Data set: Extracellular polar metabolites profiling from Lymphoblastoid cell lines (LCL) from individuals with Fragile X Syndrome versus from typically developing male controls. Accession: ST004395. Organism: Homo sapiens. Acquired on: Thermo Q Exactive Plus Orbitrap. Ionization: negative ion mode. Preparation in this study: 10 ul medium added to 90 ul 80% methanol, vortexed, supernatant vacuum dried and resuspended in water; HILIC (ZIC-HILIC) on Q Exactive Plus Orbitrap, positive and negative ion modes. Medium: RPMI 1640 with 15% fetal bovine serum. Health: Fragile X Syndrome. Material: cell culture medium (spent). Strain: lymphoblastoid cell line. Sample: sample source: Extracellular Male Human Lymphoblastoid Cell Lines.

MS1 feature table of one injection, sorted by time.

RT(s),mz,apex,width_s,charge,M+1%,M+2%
370,72.008,5.0e4,12,-,-,-
370,124.039,4.9e4,23,-,-,-
370,284.127,4.9e4,4,-,-,-
370,153.066,4.8e4,13,-,-,-
370,134.054,4.8e4,13,-,-,-
370,123.038,4.4e4,6,-,-,-
370,158.126,4.3e4,16,-,-,-
370,224.057,4.3e4,4,-,-,-
370,252.089,4.2e4,4,-,-,-
371,71.012,2.3e5,20,-,-,-
371,161.913,1.3e5,68,-,-,-
371,90.922,1.2e5,83,-,-,-
371,221.975,9.9e4,16,-,-,-
371,138.019,5.3e4,46,-,-,-
371,135.044,4.6e4,9,-,-,-
372,170.996,1.9e5,17,-,-,-
372,226.083,1.6e5,16,-,-,-
372,85.998,1.5e5,92,-,-,-
372,162.959,1.3e5,45,-,-,-
372,242.078,6.5e4,16,-,-,-
372,222.098,5.4e4,12,-,-,-
374,94.037,5.4e4,58,-,-,-
375,117.020,1.4e5,7,-,-,-
375,115.029,7.1e4,16,-,-,-
375,80.010,5.8e4,19,-,-,-
375,112.998,5.2e4,46,-,-,-
375,112.003,4.5e4,9,-,-,-
375,116.923,4.4e4,9,-,-,-
377,215.067,8.6e4,14,-,-,-
377,89.050,7.2e4,9,-,-,-
377,156.894,5.5e4,12,-,-,-
377,132.922,5.1e4,12,-,-,-
377,123.044,4.9e4,14,-,-,-
377,217.084,4.6e4,7,-,-,-
378,180.033,3.4e5,14,-,-,-
378,171.040,7.9e4,17,-,-,-
378,164.895,5.5e4,13,-,-,-
379,265.044,5.4e4,14,-,-,-
380,153.029,1.9e5,23,-,-,-
381,342.988,4.8e4,16,-,-,-
383,202.119,1.2e5,16,-,-,-
383,109.076,6.1e4,63,-,-,-
384,214.021,1.3e5,17,-,-,-
384,213.000,7.3e4,16,-,-,-
384,119.043,4.5e4,7,-,-,-
384,116.932,4.4e4,6,-,-,-
385,146.081,2.6e5,14,-,-,-
385,325.042,1.1e5,12,-,-,-
385,236.870,1.0e5,58,-,-,-
385,251.951,9.8e4,15,-,-,-
385,139.014,9.0e4,45,-,-,-
385,259.130,8.5e4,23,-,-,-
385,213.186,6.9e4,72,-,-,-
385,108.044,5.5e4,35,-,-,-
385,212.057,5.4e4,23,-,-,-
387,173.007,1.8e5,17,-,-,-
387,117.019,1.1e5,6,-,-,-
387,134.912,7.6e4,53,-,-,-
387,248.957,5.8e4,15,-,-,-
387,146.024,5.2e4,13,-,-,-
387,108.933,4.5e4,14,-,-,-
387,116.923,4.4e4,7,-,-,-
388,236.004,1.4e5,16,-,-,-
388,117.054,5.2e4,23,-,-,-
388,165.005,4.9e4,9,-,-,-
388,164.071,4.4e4,17,-,-,-
388,84.019,4.3e4,10,-,-,-
388,141.091,4.1e4,7,-,-,-
390,143.915,1.2e5,59,-,-,-
390,100.984,1.0e5,80,-,-,-
390,116.034,6.3e4,33,-,-,-
390,196.011,5.6e4,16,-,-,-
391,296.074,7.0e4,12,-,-,-
391,152.995,5.0e4,13,-,-,-
393,117.020,1.6e5,6,-,-,-
393,143.035,1.2e5,16,-,-,-
393,76.003,1.1e5,10,-,-,-
393,223.073,1.0e5,7,-,-,-
393,176.082,9.7e4,17,-,-,-
393,176.057,8.6e4,16,-,-,-
393,115.029,7.5e4,22,-,-,-
393,207.088,7.0e4,6,-,-,-
393,228.932,6.9e4,42,-,-,-
393,89.050,6.9e4,45,-,-,-
393,92.032,6.8e4,19,-,-,-
393,126.055,6.2e4,22,-,-,-
393,160.070,5.7e4,16,-,-,-
393,192.077,5.6e4,9,-,-,-
393,131.043,5.4e4,12,-,-,-
393,190.001,5.1e4,10,-,-,-
393,238.073,5.1e4,10,-,-,-
393,93.044,4.6e4,9,-,-,-
393,185.117,4.5e4,7,-,-,-
393,137.071,4.5e4,9,-,-,-
393,125.071,4.4e4,12,-,-,-
394,89.020,1.8e5,7,-,-,-
394,133.059,1.8e5,17,-,-,-
394,155.035,1.3e5,23,-,-,-
394,199.062,1.2e5,19,-,-,-
394,89.015,9.8e4,9,-,-,-
394,132.039,8.5e4,16,-,-,-
394,187.073,7.4e4,16,-,-,-
394,137.046,7.3e4,17,-,-,-
394,201.089,7.0e4,16,-,-,-
394,117.045,6.7e4,16,-,-,-
394,174.041,6.6e4,12,-,-,-
394,190.061,6.6e4,17,-,-,-
394,273.883,6.3e4,33,-,-,-
394,187.081,6.3e4,14,-,-,-
394,164.065,5.8e4,13,-,-,-
394,156.894,5.7e4,27,-,-,-
394,215.057,5.6e4,13,-,-,-
394,201.049,5.2e4,7,-,-,-
394,149.082,4.7e4,10,-,-,-
394,316.890,4.6e4,58,-,-,-
394,149.071,4.4e4,6,-,-,-
394,234.872,1.2e5,59,-,-,-
394,255.132,7.2e4,9,-,-,-
396,199.073,1.4e5,16,-,-,-
396,211.073,1.4e5,17,-,-,-
396,187.097,1.2e5,65,-,-,-
396,158.035,1.1e5,23,-,-,-
396,229.084,1.1e5,7,-,-,-
396,196.903,1.1e5,62,-,-,-
396,104.024,1.0e5,16,-,-,-
396,118.003,9.7e4,43,-,-,-
396,172.051,9.7e4,16,-,-,-
396,242.873,8.8e4,62,-,-,-
396,239.871,8.0e4,66,-,-,-
396,94.040,7.1e4,10,-,-,-
396,160.892,7.0e4,63,-,-,-
396,180.077,6.1e4,17,-,-,-
396,147.055,6.1e4,17,-,-,-
396,119.043,6.1e4,22,-,-,-
396,170.071,5.7e4,7,-,-,-
396,96.044,4.9e4,13,-,-,-
396,178.073,4.8e4,10,-,-,-
396,124.014,4.5e4,7,-,-,-
396,186.066,4.4e4,6,-,-,-
396,131.060,4.1e4,7,-,-,-
396,238.870,1.4e5,66,-,-,-
396,237.871,1.3e5,65,-,-,-
397,89.013,1.6e5,16,-,-,-
397,217.073,7.8e4,19,-,-,-
397,98.035,7.8e4,17,-,-,-
397,149.035,7.5e4,10,-,-,-
397,108.032,6.9e4,23,-,-,-
397,215.996,5.7e4,14,-,-,-
397,123.030,4.9e4,16,-,-,-
397,153.066,4.4e4,17,-,-,-
397,151.070,4.3e4,7,-,-,-
397,186.041,4.3e4,6,-,-,-
397,199.098,4.2e4,6,-,-,-
398,95.024,3.3e5,30,-,-,-
398,204.088,1.5e5,17,-,-,-
398,115.014,9.3e4,13,-,-,-
398,158.054,8.2e4,14,-,-,-
398,115.050,7.5e4,10,-,-,-
398,95.060,7.1e4,25,-,-,-
398,97.003,6.9e4,13,-,-,-
398,219.088,6.4e4,16,-,-,-
398,106.036,6.4e4,10,-,-,-
398,197.057,6.3e4,17,-,-,-
398,146.046,6.1e4,9,-,-,-
398,168.041,5.4e4,10,-,-,-
398,141.030,5.3e4,16,-,-,-
398,122.054,5.1e4,12,-,-,-
398,139.061,4.5e4,6,-,-,-
400,272.883,2.5e5,53,-,-,-
400,192.911,1.6e5,68,-,-,-
400,154.061,7.2e4,20,-,-,-
400,79.029,7.0e4,12,-,-,-
400,140.071,5.3e4,30,-,-,-
400,72.992,4.8e4,26,-,-,-
400,78.958,4.4e4,10,-,-,-
401,89.026,1.9e5,14,-,-,-
401,283.078,1.0e5,29,-,-,-
401,162.892,8.8e4,78,-,-,-
401,106.048,5.4e4,10,-,-,-
401,231.006,5.2e4,29,-,-,-
401,124.039,5.2e4,26,-,-,-
401,80.010,5.1e4,20,-,-,-
401,146.024,5.0e4,10,-,-,-
401,286.054,4.7e4,16,1,33,-
403,100.932,3.9e5,13,-,-,-
403,154.946,8.6e4,36,-,-,-
403,106.917,5.2e4,10,-,-,-
403,251.101,4.7e4,10,-,-,-
403,260.013,4.5e4,7,-,-,-
404,117.020,1.6e5,7,-,-,-
404,203.057,9.5e4,24,-,-,-
404,114.050,7.5e4,13,-,-,-
404,100.003,6.0e4,29,-,-,-
404,231.088,5.0e4,3,-,-,-
404,253.121,4.6e4,6,-,-,-
404,92.994,4.6e4,21,-,-,-
404,82.960,4.2e4,7,-,-,-
404,573.116,1.3e5,19,1,28,14
406,172.957,2.2e5,36,-,-,-
406,132.922,8.6e4,24,-,-,-
406,184.960,7.0e4,81,-,-,-
406,126.018,5.4e4,11,-,-,-
406,199.033,5.1e4,13,-,-,-
406,207.088,4.2e4,7,-,-,-
407,238.128,6.2e4,28,-,-,-
407,231.976,4.1e4,10,-,-,-
409,242.041,1.0e5,20,-,-,-
409,285.039,8.0e4,14,-,-,-
409,136.998,7.9e4,47,-,-,-
409,101.932,7.5e4,14,-,-,-
409,165.018,5.3e4,45,-,-,-
410,115.051,8.9e4,6,-,-,-
410,220.083,6.2e4,4,-,-,-
410,213.981,5.6e4,11,-,-,-
410,351.050,5.1e4,16,-,-,-
410,164.071,4.5e4,29,-,-,-
411,149.044,4.1e5,14,-,-,-
411,236.002,2.4e5,10,1,2,-
411,249.981,1.2e5,10,-,-,-
411,255.035,1.2e5,10,-,-,-
411,230.971,1.1e5,12,-,-,-
411,173.056,9.3e4,16,-,-,-
411,163.039,8.1e4,17,-,-,-
411,333.012,7.5e4,10,-,-,-
411,279.992,6.6e4,10,-,-,-
411,142.050,6.4e4,32,-,-,-
411,116.920,5.2e4,14,-,-,-
411,317.112,5.2e4,13,-,-,-
411,308.013,5.0e4,21,-,-,-
411,251.986,5.0e4,14,1,15,-
411,178.050,4.9e4,7,-,-,-
411,266.125,4.8e4,7,-,-,-
411,309.100,4.7e4,10,-,-,-
411,172.046,4.5e4,13,-,-,-
412,405.105,1.1e5,11,-,-,-
413,217.991,2.3e5,13,-,-,-
413,265.074,1.3e5,11,1,9,-
413,114.058,1.1e5,13,-,-,-
413,158.035,1.0e5,10,-,-,-
413,310.119,7.9e4,9,-,-,-
413,215.093,7.2e4,43,-,-,-
413,354.032,6.9e4,10,1,9,-
413,332.135,5.9e4,9,1,11,-
413,144.019,5.3e4,10,-,-,-
413,189.041,5.2e4,7,-,-,-
413,150.055,4.8e4,14,-,-,-
413,78.958,4.5e4,19,-,-,-
413,164.065,4.2e4,7,-,-,-
413,276.983,1.7e5,11,1,10,5
414,383.123,3.4e5,11,1,19,6
414,311.116,2.8e5,9,1,15,2
414,88.039,2.5e5,26,-,-,-
414,265.044,2.4e5,11,1,11,-
414,300.040,1.9e5,23,-,-,-
414,170.996,1.5e5,17,-,-,-
414,127.050,1.1e5,33,-,-,-
414,187.108,9.7e4,13,-,-,-
414,137.046,8.0e4,24,-,-,-
414,156.077,7.7e4,11,-,-,-
414,136.014,7.5e4,43,-,-,-
414,148.062,7.4e4,9,-,-,-
414,155.045,7.3e4,21,-,-,-
414,117.045,7.2e4,7,-,-,-
414,170.046,6.9e4,9,-,-,-
414,201.089,6.4e4,7,-,-,-
414,123.044,5.7e4,40,-,-,-
414,110.975,5.0e4,10,-,-,-
414,275.987,4.8e4,11,-,-,-
414,126.018,4.7e4,6,-,-,-
414,219.088,4.5e4,9,-,-,-
414,319.985,4.2e4,14,-,-,-
416,121.028,2.9e5,103,-,-,-
416,103.039,6.3e4,29,-,-,-
416,283.069,6.2e4,14,-,-,-
416,233.983,5.9e4,11,-,-,-
416,391.155,5.6e4,13,-,-,-
416,214.965,4.7e4,11,-,-,-
416,126.055,4.6e4,10,-,-,-
417,96.976,1.5e5,86,-,-,-
417,197.082,6.5e4,9,-,-,-
417,212.057,6.4e4,9,-,-,-
417,122.071,6.1e4,9,-,-,-
417,149.054,6.0e4,17,-,-,-
417,253.997,5.6e4,13,-,-,-
417,187.073,5.4e4,6,-,-,-
417,121.059,4.8e4,6,-,-,-
417,158.126,4.6e4,7,-,-,-
419,219.175,4.9e4,30,-,-,-
419,156.894,4.3e4,12,-,-,-
419,339.110,2.4e5,9,1,14,-
419,295.084,2.0e5,9,-,-,-
420,135.044,2.3e5,32,-,-,-
420,338.114,7.0e4,9,-,-,-
420,103.998,5.9e4,62,-,-,-
420,360.130,5.9e4,10,1,12,-
420,294.088,4.9e4,10,-,-,-
421,220.007,3.1e5,7,1,8,-
421,114.018,1.7e5,20,-,-,-
421,151.050,1.0e5,32,-,-,-
421,132.039,8.0e4,9,-,-,-
421,162.959,6.4e4,14,-,-,-
421,147.055,5.7e4,13,-,-,-
421,134.060,4.9e4,20,-,-,-
421,131.044,4.3e4,7,-,-,-
421,138.019,4.3e4,14,-,-,-
422,239.003,4.8e4,13,-,-,-
423,80.915,4.0e5,4,-,-,-
423,78.917,3.2e5,4,-,-,-
423,89.020,1.3e5,9,-,-,-
423,132.029,9.6e4,22,-,-,-
423,79.029,4.5e4,10,-,-,-
424,114.933,3.3e5,76,-,-,-
424,105.988,1.3e5,82,-,-,-
424,279.982,1.1e5,14,-,-,-
424,242.960,1.1e5,12,-,-,-
424,91.930,7.4e4,79,-,-,-
424,261.978,5.5e4,12,-,-,-
426,75.007,4.1e5,12,-,-,-
426,225.089,2.3e5,4,-,-,-
426,118.926,1.8e5,76,-,-,-
426,169.051,1.3e5,19,-,-,-
426,82.953,9.5e4,43,-,-,-
426,74.992,9.4e4,17,-,-,-
426,154.086,7.1e4,26,-,-,-
426,158.054,7.1e4,22,-,-,-
426,95.060,6.0e4,14,-,-,-
426,251.105,5.8e4,26,-,-,-
426,115.014,5.3e4,12,-,-,-
426,217.952,5.1e4,13,-,-,-
426,234.955,4.9e4,17,-,-,-
426,207.088,4.8e4,16,-,-,-
427,315.094,2.1e5,7,-,-,-
427,302.007,6.1e4,9,-,-,-
427,293.049,5.5e4,10,-,-,-
427,287.052,4.3e4,10,-,-,-
429,153.016,1.1e5,13,-,-,-
429,200.067,6.5e4,13,-,-,-
429,300.009,5.8e4,9,-,-,-
429,276.987,4.3e4,14,-,-,-
429,88.996,4.2e4,9,-,-,-
429,322.083,4.2e5,15,-,-,-
429,256.059,8.0e4,13,-,-,-
430,304.978,1.1e5,11,1,9,-
430,189.002,6.4e4,7,-,-,-
430,123.030,5.8e4,6,-,-,-
430,303.058,4.9e4,10,-,-,-
430,281.116,4.3e4,4,-,-,-
431,255.822,7.8e4,6,-,-,-
431,176.849,7.5e4,9,-,-,-
431,110.999,5.5e4,13,-,-,-
431,303.921,5.1e4,4,-,-,-
431,146.024,5.0e4,29,-,-,-
431,185.117,5.0e4,7,-,-,-
431,159.893,4.5e4,6,-,-,-
432,257.819,6.5e4,6,-,-,-
433,266.946,2.4e5,9,-,-,-
433,181.841,1.6e5,10,-,-,-
433,179.843,1.4e5,10,-,-,-
433,132.019,1.3e5,13,-,-,-
433,140.045,1.1e5,14,-,-,-
433,72.992,1.0e5,19,-,-,-
433,98.035,9.0e4,16,-,-,-
433,94.040,8.8e4,11,-,-,-
433,118.003,8.7e4,16,-,-,-
433,104.024,8.6e4,9,-,-,-
433,126.030,5.0e4,22,-,-,-
433,103.039,4.9e4,6,-,-,-
433,226.976,4.8e4,11,-,-,-
433,338.958,4.7e4,11,-,-,-
434,99.007,2.7e5,17,-,-,-
434,142.916,1.6e5,16,-,-,-
434,137.035,1.6e5,10,-,-,-
434,73.028,1.5e5,22,-,-,-
434,185.154,1.1e5,90,-,-,-
434,268.095,5.3e4,4,-,-,-
435,357.032,4.6e4,11,-,-,-
436,111.008,2.1e5,16,-,-,-
436,140.918,2.1e5,17,-,-,-
436,83.012,2.0e5,14,-,-,-
436,182.031,1.4e5,20,-,-,-
436,224.979,1.4e5,10,-,-,-
436,78.965,8.7e4,10,-,-,-
436,176.816,6.3e4,9,-,-,-
436,158.126,6.0e4,16,-,-,-
436,336.960,5.1e4,10,-,-,-
436,270.927,4.6e4,14,-,-,-
436,336.054,4.6e4,13,-,-,-
437,129.018,2.6e5,16,-,-,-
437,159.029,2.2e5,16,-,-,-
437,97.028,1.9e5,16,-,-,-
437,141.018,1.8e5,16,-,-,-
437,124.039,7.9e4,9,-,-,-
437,105.018,7.7e4,9,-,-,-
437,115.002,7.3e4,88,-,-,-
437,268.929,6.5e4,10,-,-,-
437,193.035,6.5e4,6,-,-,-
437,484.000,6.3e4,9,-,-,-
437,205.035,6.2e4,10,-,-,-
437,331.176,4.8e4,10,-,-,-
437,300.882,4.9e4,13,-,-,-
